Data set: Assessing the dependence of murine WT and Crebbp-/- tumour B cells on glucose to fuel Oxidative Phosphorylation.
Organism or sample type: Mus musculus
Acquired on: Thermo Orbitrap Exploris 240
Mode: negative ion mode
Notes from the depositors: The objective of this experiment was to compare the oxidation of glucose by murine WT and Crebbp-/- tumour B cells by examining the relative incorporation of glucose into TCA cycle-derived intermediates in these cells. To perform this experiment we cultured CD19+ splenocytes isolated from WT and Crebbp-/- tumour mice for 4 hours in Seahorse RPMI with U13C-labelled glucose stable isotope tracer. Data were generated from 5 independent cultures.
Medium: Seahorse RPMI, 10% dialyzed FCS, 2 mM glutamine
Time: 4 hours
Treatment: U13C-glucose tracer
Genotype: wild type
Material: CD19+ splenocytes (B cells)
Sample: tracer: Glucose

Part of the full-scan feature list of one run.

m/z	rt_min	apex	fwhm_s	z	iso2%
379.945	6.28	3.8e4	14	-	-
304.016	6.30	5.7e5	17	1	72
361.974	6.30	2.4e5	13	-	-
275.935	6.30	1.9e5	19	-	-
390.886	6.30	1.8e5	13	1	56
249.058	6.30	1.8e5	31	-	-
335.902	6.30	1.3e5	13	-	-
334.913	6.30	1.3e5	15	-	-
419.933	6.30	7.3e4	14	-	-
278.928	6.30	6.8e4	18	-	-
414.876	6.30	6.1e4	13	-	-
208.940	6.30	5.4e4	11	-	-
516.107	6.30	5.2e4	16	-	-
260.918	6.30	5.1e4	19	-	-
247.057	6.30	4.3e4	29	-	-
150.887	6.30	4.0e4	16	-	-
417.910	6.30	3.4e4	12	-	-
311.912	6.31	5.6e5	16	-	-
336.898	6.31	4.6e5	13	-	-
258.921	6.31	4.5e5	19	-	-
363.971	6.31	2.1e5	15	-	-
139.043	6.31	1.4e5	12	-	-
316.902	6.31	8.2e4	15	-	-
259.921	6.31	8.1e4	18	-	-
207.072	6.31	7.2e4	15	-	-
321.987	6.31	5.5e4	16	-	-
389.889	6.31	4.2e4	16	-	-
239.004	6.31	3.3e4	6	-	-
483.883	6.31	3.3e4	6	-	-
205.075	6.33	2.1e5	14	-	-
135.030	6.33	1.9e5	13	-	-
174.947	6.33	1.3e5	13	-	-
380.905	6.33	1.3e5	14	1	-
434.892	6.33	1.1e5	13	1	50
356.915	6.33	1.1e5	16	-	-
257.925	6.33	1.1e5	21	-	-
306.077	6.33	7.2e4	15	-	-
355.919	6.33	5.9e4	20	-	-
171.832	6.33	5.4e4	11	-	-
413.916	6.33	4.6e4	14	-	-
